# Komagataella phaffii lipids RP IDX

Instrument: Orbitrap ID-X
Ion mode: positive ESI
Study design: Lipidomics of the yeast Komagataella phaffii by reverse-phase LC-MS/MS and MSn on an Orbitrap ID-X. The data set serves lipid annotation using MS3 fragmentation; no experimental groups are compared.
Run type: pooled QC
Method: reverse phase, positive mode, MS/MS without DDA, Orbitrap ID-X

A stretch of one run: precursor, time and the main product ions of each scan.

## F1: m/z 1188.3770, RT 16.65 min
147.1074: 1.000
147.0949: 0.878
424.8248: 0.579
277.7905: 0.505
390.0375: 0.492
239.0990: 0.454
173.0689: 0.440
199.2050: 0.438
146.8224: 0.396
202.0777: 0.149

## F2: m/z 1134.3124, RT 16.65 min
1134.3108: 1.000
431.0876: 0.583
357.0686: 0.534
432.0879: 0.395
355.0704: 0.327
356.0709: 0.314
433.0862: 0.314
430.0900: 0.295
358.0692: 0.280
429.0896: 0.236
239.0950: 0.189
359.0670: 0.181
301.0601: 0.177
505.1073: 0.151

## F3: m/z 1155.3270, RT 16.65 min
147.1101: 1.000
147.0979: 0.921
669.8152: 0.519
536.8973: 0.510
625.8850: 0.469
294.2424: 0.443
156.8593: 0.363
108.0904: 0.261
202.0777: 0.123

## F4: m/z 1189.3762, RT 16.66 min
147.1043: 1.000
147.1166: 0.741
887.0145: 0.597
536.2874: 0.545
381.7297: 0.531
130.0526: 0.306
202.0777: 0.132

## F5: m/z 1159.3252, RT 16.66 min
1159.3313: 1.000
147.0996: 0.115
147.1113: 0.101
141.0025: 0.051
111.9136: 0.036
202.0777: 0.020

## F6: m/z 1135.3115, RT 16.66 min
1135.3108: 1.000
431.0881: 0.468
357.0689: 0.464
432.0889: 0.417
433.0867: 0.369
358.0690: 0.324
356.0714: 0.298
355.0707: 0.248
359.0667: 0.240
430.0901: 0.223
301.0606: 0.176
429.0902: 0.162
434.0864: 0.160
239.0949: 0.128

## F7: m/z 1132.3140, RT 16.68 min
1132.3145: 1.000
431.0878: 0.632
355.0704: 0.550
357.0687: 0.487
429.0896: 0.471
430.0900: 0.425
356.0711: 0.393
432.0880: 0.254
299.0621: 0.229
239.0950: 0.229
505.1072: 0.217
358.0693: 0.162
301.0602: 0.143
433.0860: 0.133

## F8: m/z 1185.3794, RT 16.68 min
147.1118: 1.000
147.0998: 0.885
900.2152: 0.542
515.6041: 0.498
813.5849: 0.494
193.2465: 0.473
166.0506: 0.461
273.8479: 0.444
202.0777: 0.160

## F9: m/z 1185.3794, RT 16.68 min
147.1036: 1.000
147.1153: 0.669
266.1748: 0.613
357.0948: 0.579
326.0572: 0.577
114.0377: 0.472
117.9946: 0.401
202.0777: 0.126

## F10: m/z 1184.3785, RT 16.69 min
147.1019: 1.000
147.1145: 0.914
454.3108: 0.617
507.4280: 0.611
939.3893: 0.601
158.2050: 0.459
202.0777: 0.135

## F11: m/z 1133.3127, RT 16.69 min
1133.3167: 1.000
431.0887: 0.614
357.0693: 0.535
355.0710: 0.406
432.0889: 0.400
430.0910: 0.384
356.0719: 0.380
429.0903: 0.325
358.0694: 0.291
239.0953: 0.219
433.0865: 0.189
299.0626: 0.169
506.1079: 0.165
505.1076: 0.158

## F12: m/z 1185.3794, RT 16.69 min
147.1027: 1.000
429.0907: 0.787
147.1150: 0.733
660.1140: 0.556
609.6776: 0.484
455.3690: 0.459
938.7188: 0.458
281.0857: 0.434
152.1889: 0.408
162.8272: 0.363
122.9203: 0.318
114.0904: 0.269
202.0777: 0.124

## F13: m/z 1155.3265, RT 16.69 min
147.1031: 1.000
147.1153: 0.681
961.4702: 0.594
199.8562: 0.468
123.1147: 0.376
115.9082: 0.329
202.0777: 0.139

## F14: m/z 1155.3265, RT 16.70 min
1155.3264: 1.000
147.0992: 0.301
147.1111: 0.247
568.7582: 0.218
772.9108: 0.204
399.7720: 0.185
682.4871: 0.182
186.8866: 0.179
242.8661: 0.165
462.8465: 0.164
183.9781: 0.142
182.0558: 0.139
202.0777: 0.046

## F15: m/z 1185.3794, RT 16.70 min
147.0989: 1.000
147.1108: 0.690
878.3503: 0.557
502.7144: 0.495
504.7326: 0.490
135.0022: 0.323
202.0777: 0.116

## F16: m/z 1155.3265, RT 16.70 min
147.1088: 1.000
147.0969: 0.610
334.1463: 0.473
112.1399: 0.287
202.0777: 0.127

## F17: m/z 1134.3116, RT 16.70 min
1134.3124: 1.000
357.0685: 0.536
431.0877: 0.495
356.0705: 0.367
433.0862: 0.311
432.0876: 0.311
355.0695: 0.301
358.0692: 0.289
430.0902: 0.238
429.0882: 0.237
301.0602: 0.233
359.0657: 0.215
239.0946: 0.182
299.0620: 0.180

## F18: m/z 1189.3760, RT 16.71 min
147.0997: 1.000
147.1123: 0.838
443.9641: 0.505
208.8709: 0.459
150.8111: 0.392
109.9293: 0.280
202.0777: 0.125

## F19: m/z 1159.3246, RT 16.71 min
147.1038: 1.000
147.1160: 0.847
1146.8694: 0.618
228.7965: 0.602
486.1567: 0.565
157.8911: 0.492
202.0777: 0.160

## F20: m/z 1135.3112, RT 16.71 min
1135.3054: 1.000
431.0868: 0.612
432.0877: 0.473
357.0682: 0.423
358.0674: 0.325
433.0846: 0.310
355.0714: 0.268
356.0711: 0.248
147.1019: 0.211
301.0606: 0.170
359.0683: 0.168
147.1140: 0.165
434.0844: 0.164
241.0939: 0.164

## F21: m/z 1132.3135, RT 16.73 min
1132.3170: 1.000
431.0880: 0.585
355.0710: 0.541
357.0692: 0.513
429.0905: 0.425
430.0909: 0.356
356.0718: 0.353
432.0885: 0.231
299.0624: 0.228
239.0951: 0.219
505.1091: 0.190
433.0882: 0.138
506.1064: 0.126
358.0682: 0.123

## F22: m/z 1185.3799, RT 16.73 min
147.0990: 1.000
147.1106: 0.738
355.0710: 0.720
429.0916: 0.613
505.2290: 0.495
551.8002: 0.479
369.4038: 0.475
951.1963: 0.462
232.1517: 0.417
115.0069: 0.325
202.0777: 0.137

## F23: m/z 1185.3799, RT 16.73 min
147.1087: 1.000
147.0963: 0.986
429.0869: 0.893
355.0717: 0.730
147.1206: 0.579
611.7755: 0.560
142.0769: 0.441
126.0762: 0.333
202.0777: 0.127

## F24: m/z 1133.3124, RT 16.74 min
1133.3146: 1.000
431.0889: 0.485
357.0691: 0.457
355.0710: 0.409
430.0904: 0.362
429.0891: 0.326
356.0710: 0.319
432.0883: 0.296
239.0950: 0.242
358.0698: 0.189
505.1069: 0.188
433.0851: 0.127
300.0622: 0.125
506.1095: 0.124

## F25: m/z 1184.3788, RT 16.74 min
147.1050: 1.000
147.0930: 0.734
745.4898: 0.696
525.0793: 0.596
497.6583: 0.586
147.1178: 0.529
258.9939: 0.498
119.1423: 0.313
202.0777: 0.135

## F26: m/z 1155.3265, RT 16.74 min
147.1097: 1.000
147.0976: 0.922
421.2059: 0.647
182.9385: 0.458
113.9574: 0.292
202.0777: 0.160

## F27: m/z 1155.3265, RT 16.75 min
147.1120: 1.000
147.0989: 0.991
695.8267: 0.552
358.0537: 0.506
202.0777: 0.142

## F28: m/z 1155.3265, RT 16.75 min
1155.3235: 1.000
147.1078: 0.827
147.0958: 0.600
385.8037: 0.430
1129.7847: 0.423
254.7142: 0.357
152.9942: 0.328
137.1435: 0.313
202.0777: 0.127

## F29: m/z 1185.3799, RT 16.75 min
147.1034: 1.000
380.9409: 0.502
614.4659: 0.493
147.1156: 0.479
505.0696: 0.477
147.1345: 0.472
484.4337: 0.448
147.0908: 0.440
117.8959: 0.314
112.8599: 0.246
202.0777: 0.132

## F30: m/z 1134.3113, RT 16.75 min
1134.3131: 1.000
357.0682: 0.610
431.0866: 0.418
355.0703: 0.288
432.0872: 0.280
356.0718: 0.270
358.0662: 0.261
505.1089: 0.225
430.0899: 0.213
506.1057: 0.198
301.0588: 0.194
147.1027: 0.190
433.0818: 0.190
239.0946: 0.181

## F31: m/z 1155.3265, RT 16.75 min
147.1099: 1.000
147.0974: 0.952
990.8274: 0.572
351.7189: 0.560
284.0653: 0.455
174.8613: 0.430
137.1626: 0.384
147.1234: 0.339
202.0777: 0.145

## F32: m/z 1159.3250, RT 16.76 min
147.0983: 1.000
147.1104: 0.894
568.9287: 0.650
435.2404: 0.597
265.0791: 0.567
387.8276: 0.520
265.9872: 0.519
165.1929: 0.469
209.1958: 0.428
202.0777: 0.146

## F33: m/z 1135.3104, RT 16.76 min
1135.3051: 1.000
147.1032: 0.953
147.1152: 0.653
357.0700: 0.631
901.4551: 0.611
433.0855: 0.539
924.5820: 0.539
239.9406: 0.475
426.3740: 0.471
199.9108: 0.375
129.1327: 0.297
202.0777: 0.119

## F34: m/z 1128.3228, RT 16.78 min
355.0702: 1.000
429.0888: 0.886
430.0892: 0.721
356.0711: 0.681
431.0876: 0.647
357.0687: 0.600
239.0946: 0.439
299.0618: 0.346
504.1088: 0.264
505.1078: 0.257
358.0685: 0.247
432.0883: 0.240
295.1033: 0.225
503.1090: 0.203

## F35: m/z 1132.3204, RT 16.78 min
1132.3169: 1.000
431.0884: 0.593
355.0706: 0.523
357.0692: 0.505
429.0900: 0.478
430.0901: 0.430
356.0711: 0.388
239.0955: 0.270
505.1059: 0.254
432.0898: 0.244
358.0685: 0.177
299.0625: 0.176
504.1121: 0.153
147.1074: 0.136

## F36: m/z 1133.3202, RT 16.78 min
1133.3141: 1.000
431.0893: 0.584
357.0694: 0.523
355.0710: 0.479
432.0894: 0.400
430.0925: 0.370
358.0681: 0.344
429.0897: 0.331
356.0709: 0.308
506.1094: 0.199
299.0619: 0.199
147.1073: 0.179
301.0600: 0.166
316.3581: 0.156

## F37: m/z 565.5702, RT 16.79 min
310.3112: 1.000
282.2797: 0.937
299.3062: 0.440
309.3269: 0.367
281.2952: 0.364
327.3378: 0.356
565.5671: 0.080
147.0998: 0.057
147.1129: 0.051

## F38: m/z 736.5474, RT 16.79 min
736.5433: 1.000
440.9885: 0.062
280.9610: 0.059
147.1154: 0.044
127.8311: 0.039
202.0777: 0.017

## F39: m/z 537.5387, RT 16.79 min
282.2797: 1.000
299.3064: 0.489
281.2955: 0.406
147.1071: 0.068
147.0948: 0.049
147.1193: 0.045

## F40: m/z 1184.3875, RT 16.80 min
147.1106: 1.000
147.0984: 0.951
237.2438: 0.471
167.9131: 0.466
202.0777: 0.155

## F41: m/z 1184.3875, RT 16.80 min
147.1060: 1.000
147.0938: 0.545
147.1177: 0.472
202.0777: 0.116

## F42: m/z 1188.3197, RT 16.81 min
147.1084: 1.000
147.0958: 0.730
897.5072: 0.633
401.7924: 0.582
499.9410: 0.563
355.0755: 0.525
254.9224: 0.510
292.1930: 0.482
202.0777: 0.166

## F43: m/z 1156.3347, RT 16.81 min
147.1000: 1.000
147.1123: 0.872
468.9600: 0.562
147.0877: 0.559
266.8637: 0.548
225.7874: 0.497
202.0777: 0.158

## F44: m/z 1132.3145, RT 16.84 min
1132.3149: 1.000
431.0866: 0.495
357.0695: 0.456
355.0705: 0.378
429.0892: 0.364
430.0905: 0.343
432.0884: 0.309
356.0702: 0.307
299.0612: 0.180
239.0954: 0.168
505.1105: 0.143
301.0626: 0.140
358.0702: 0.135
1115.2899: 0.127

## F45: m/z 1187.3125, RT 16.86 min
147.1018: 1.000
147.1142: 0.817
633.4165: 0.746
648.6300: 0.703
975.7118: 0.674
424.7173: 0.642
242.2408: 0.564
119.9813: 0.432
132.0648: 0.412
202.0777: 0.164

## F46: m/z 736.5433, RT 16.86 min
147.1098: 1.000
147.0972: 0.989
504.4759: 0.537
362.8300: 0.487
299.3016: 0.462
354.0001: 0.459
196.8796: 0.367
160.8459: 0.361
202.0777: 0.141

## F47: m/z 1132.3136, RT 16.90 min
1132.3171: 1.000
431.0884: 0.573
355.0703: 0.557
430.0901: 0.506
357.0682: 0.484
356.0726: 0.275
299.0620: 0.253
505.1109: 0.216
429.0871: 0.215
371.1191: 0.182
505.7022: 0.169
239.0944: 0.159
125.8687: 0.155
489.9400: 0.155

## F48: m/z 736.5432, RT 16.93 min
736.5441: 1.000
341.8528: 0.075
350.3186: 0.071
107.0014: 0.039
202.0777: 0.022

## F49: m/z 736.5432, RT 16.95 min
139.9198: 1.000
440.4516: 0.981
364.8335: 0.968
288.1121: 0.892
175.0265: 0.833
202.0777: 0.274

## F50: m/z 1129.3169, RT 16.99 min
429.0903: 1.000
355.0699: 0.896
430.0903: 0.547
431.0883: 0.460
356.0713: 0.421
357.0695: 0.409
299.0616: 0.381
147.1120: 0.293
147.1001: 0.270
239.0947: 0.252
503.1084: 0.239
295.1049: 0.187
505.1072: 0.174
1015.2733: 0.167

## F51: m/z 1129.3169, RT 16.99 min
429.0903: 1.000
355.0710: 0.765
1129.3132: 0.639
430.0891: 0.500
239.0950: 0.346
356.0711: 0.322
503.1061: 0.264
504.1124: 0.208
299.0621: 0.181
621.0424: 0.145
369.1227: 0.120
264.1482: 0.101
254.2511: 0.100
147.1077: 0.085

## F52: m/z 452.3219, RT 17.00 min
317.1969: 1.000
239.1487: 0.714
435.2971: 0.662
452.3223: 0.428
145.1221: 0.422
273.1689: 0.390
147.0992: 0.212
435.3632: 0.195
217.1055: 0.132
202.0777: 0.041

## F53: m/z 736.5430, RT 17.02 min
736.5429: 1.000
147.1117: 0.090
505.0378: 0.081
424.0225: 0.071
110.0948: 0.047
202.0777: 0.026

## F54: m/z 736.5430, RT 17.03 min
649.4277: 1.000
147.1048: 0.982
209.0627: 0.813
162.9083: 0.795
202.0777: 0.274

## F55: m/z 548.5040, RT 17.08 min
419.3535: 1.000
475.4164: 0.922
167.0704: 0.194
149.0601: 0.105
239.0155: 0.043

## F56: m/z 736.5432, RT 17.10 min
147.1018: 1.000
147.1141: 0.954
462.7979: 0.695
371.4329: 0.571
183.0458: 0.561
370.1199: 0.550
153.8766: 0.518
122.9753: 0.487
186.0201: 0.448
95.0481: 0.298
202.0777: 0.200

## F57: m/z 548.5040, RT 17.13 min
475.4166: 1.000
419.3533: 0.965
167.0702: 0.156
149.0595: 0.092
145.0683: 0.049
180.1247: 0.048
147.0943: 0.047
85.0424: 0.045

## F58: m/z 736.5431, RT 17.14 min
147.1020: 1.000
425.4840: 0.884
147.1147: 0.779
370.0440: 0.750
144.1906: 0.648
131.1392: 0.578
202.0777: 0.237

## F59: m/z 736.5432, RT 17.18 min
736.5438: 1.000
663.6497: 0.085
237.0661: 0.072
305.3428: 0.070
236.1401: 0.064
158.1322: 0.056
211.1582: 0.055
98.9252: 0.043
92.0049: 0.037
202.0777: 0.024

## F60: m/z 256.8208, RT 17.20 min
80.9475: 1.000
82.9446: 0.336
147.1026: 0.127
147.1164: 0.115
175.1447: 0.089

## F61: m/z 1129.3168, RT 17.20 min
355.0708: 1.000
1129.3198: 0.854
430.0904: 0.701
429.0883: 0.612
147.1063: 0.352
356.0720: 0.343
299.0643: 0.342
147.0946: 0.245
239.0944: 0.236
657.1461: 0.234
458.7520: 0.192
377.8016: 0.182
199.2411: 0.159
197.0698: 0.147

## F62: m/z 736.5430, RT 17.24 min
566.5998: 1.000
147.1034: 0.954
625.5043: 0.921
426.8207: 0.892
190.8205: 0.746
137.8993: 0.608
143.8802: 0.586
202.0777: 0.261

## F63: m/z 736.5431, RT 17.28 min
736.5425: 1.000
147.1019: 0.106
280.7111: 0.072
193.0964: 0.059
161.8033: 0.047
120.8414: 0.040
89.0158: 0.036
202.0777: 0.020

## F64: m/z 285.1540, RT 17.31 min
116.9657: 1.000
156.9969: 0.331
80.9476: 0.305
241.0915: 0.303
199.0440: 0.267
159.0132: 0.252
197.0290: 0.200
188.8569: 0.146
85.0648: 0.136

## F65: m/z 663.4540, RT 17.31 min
495.2677: 1.000
551.3307: 0.500
439.2028: 0.164
607.8240: 0.104
554.9540: 0.100
147.1106: 0.094
147.0967: 0.085
241.7708: 0.083
506.3543: 0.083

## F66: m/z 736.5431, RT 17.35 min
147.1040: 1.000
146.9781: 0.495
147.0925: 0.402
123.0440: 0.349
202.0777: 0.135

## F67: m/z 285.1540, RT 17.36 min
116.9659: 1.000
199.0445: 0.298
156.9975: 0.287
159.0129: 0.269
197.0287: 0.179
241.0925: 0.163
80.9475: 0.104
91.8725: 0.102
82.9446: 0.096
120.1245: 0.090
66.9347: 0.082
61.9686: 0.080

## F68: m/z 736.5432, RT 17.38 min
736.5441: 1.000
371.0956: 0.068
178.8399: 0.068
147.1112: 0.055
147.0990: 0.055
90.8709: 0.035
202.0777: 0.016

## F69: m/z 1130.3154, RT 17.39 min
1130.3160: 1.000
147.1039: 0.608
355.0704: 0.423
356.0694: 0.399
429.0892: 0.342
335.9132: 0.327
503.1092: 0.315
164.1958: 0.298
147.1156: 0.294
450.9968: 0.291
430.0860: 0.289
261.0859: 0.279
147.0922: 0.277
109.0912: 0.167

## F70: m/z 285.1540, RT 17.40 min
243.1072: 1.000
201.0600: 0.779
159.0130: 0.617
116.9662: 0.135
147.1037: 0.125
285.1535: 0.116
80.9475: 0.110
241.0914: 0.102

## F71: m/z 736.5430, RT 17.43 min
736.5447: 1.000
298.9406: 0.082
147.1109: 0.076
147.0970: 0.072
153.9702: 0.062
129.0990: 0.055
114.9633: 0.054
115.1430: 0.049
202.0777: 0.022

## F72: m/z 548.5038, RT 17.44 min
419.3533: 1.000
475.4162: 0.842
167.0700: 0.125
149.0595: 0.062
280.8224: 0.052
362.2162: 0.049
185.1838: 0.046
123.0063: 0.046

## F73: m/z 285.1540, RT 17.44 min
243.1069: 1.000
201.0598: 0.751
159.0130: 0.514
241.0915: 0.164
147.1037: 0.163
116.9657: 0.145
285.1552: 0.144
207.7726: 0.085

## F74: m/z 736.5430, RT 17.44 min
385.0633: 1.000
312.6898: 0.949
194.9655: 0.839
154.1975: 0.788
83.0819: 0.484
202.0777: 0.263

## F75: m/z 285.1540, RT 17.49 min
243.1071: 1.000
201.0601: 0.869
159.0128: 0.646
285.1545: 0.301
241.0910: 0.210
80.9477: 0.189
116.9660: 0.164
63.9532: 0.107

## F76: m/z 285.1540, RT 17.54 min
243.1072: 1.000
201.0600: 0.955
159.0129: 0.889
80.9478: 0.247
116.9661: 0.184
241.0914: 0.156
285.1547: 0.144
201.8245: 0.135

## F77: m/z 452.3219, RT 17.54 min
317.1971: 1.000
239.1489: 0.718
435.2971: 0.651
145.1221: 0.354
452.3217: 0.350
273.1693: 0.281
217.1067: 0.179
435.3664: 0.179
163.1339: 0.178
255.1582: 0.135
449.1339: 0.126
100.0798: 0.120

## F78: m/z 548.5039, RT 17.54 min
419.3528: 1.000
475.4160: 0.851
167.0705: 0.187
149.0593: 0.078
97.0468: 0.071
314.9354: 0.070
200.7920: 0.069
99.9592: 0.058

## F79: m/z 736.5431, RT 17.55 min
147.1048: 1.000
147.1172: 0.706
97.0088: 0.521
103.9420: 0.430
202.0777: 0.256

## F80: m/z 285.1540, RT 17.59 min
243.1071: 1.000
201.0599: 0.821
159.0128: 0.586
116.9659: 0.289
285.1544: 0.198
241.0907: 0.143
80.9474: 0.122
147.1005: 0.095

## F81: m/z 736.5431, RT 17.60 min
147.1036: 1.000
147.1153: 0.521
139.1029: 0.357
202.0777: 0.139

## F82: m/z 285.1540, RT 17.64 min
243.1072: 1.000
201.0601: 0.756
159.0129: 0.612
285.1546: 0.194
116.9659: 0.174
80.9476: 0.145
241.0906: 0.121
248.2843: 0.083
247.2473: 0.075

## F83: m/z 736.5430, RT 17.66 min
147.0966: 1.000
453.7961: 0.871
586.7050: 0.763
327.7516: 0.739
407.1367: 0.735
147.1098: 0.634
150.8206: 0.572
202.0777: 0.213

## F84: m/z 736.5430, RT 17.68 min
736.5418: 1.000
370.2847: 0.085
689.4026: 0.077
361.9855: 0.074
422.1622: 0.071
159.1250: 0.066
163.9232: 0.053
151.0436: 0.045
202.0777: 0.021

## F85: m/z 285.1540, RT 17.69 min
243.1071: 1.000
201.0601: 0.848
159.0131: 0.729
241.0906: 0.181
116.9659: 0.145
80.9478: 0.143
285.1547: 0.120
147.1103: 0.097
73.8910: 0.080
88.9039: 0.072

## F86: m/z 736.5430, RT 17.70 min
173.4396: 1.000
311.1235: 0.317
113.7657: 0.219
128.5341: 0.191
96.6532: 0.168
89.4652: 0.139
202.0777: 0.093

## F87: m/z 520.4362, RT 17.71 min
74.0961: 1.000
147.1036: 0.099
393.4646: 0.093

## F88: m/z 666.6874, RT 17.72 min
310.3097: 1.000
263.0369: 0.727
494.8953: 0.695
556.6318: 0.670
98.0651: 0.629
232.2422: 0.617
162.1841: 0.585
202.0777: 0.219

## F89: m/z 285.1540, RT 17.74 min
243.1072: 1.000
201.0601: 0.899
159.0129: 0.429
241.0914: 0.185
80.9475: 0.166
285.1537: 0.152
116.9658: 0.116
147.1099: 0.085

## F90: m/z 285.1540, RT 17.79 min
243.1073: 1.000
159.0129: 0.672
201.0601: 0.639
80.9474: 0.177
116.9664: 0.166
285.1557: 0.122
241.0920: 0.119
147.1000: 0.083
125.0636: 0.060

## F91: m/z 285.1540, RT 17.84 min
243.1071: 1.000
159.0131: 0.660
201.0601: 0.644
116.9663: 0.193
285.1540: 0.179
80.9477: 0.092
241.0927: 0.092
147.1099: 0.085
147.0962: 0.083
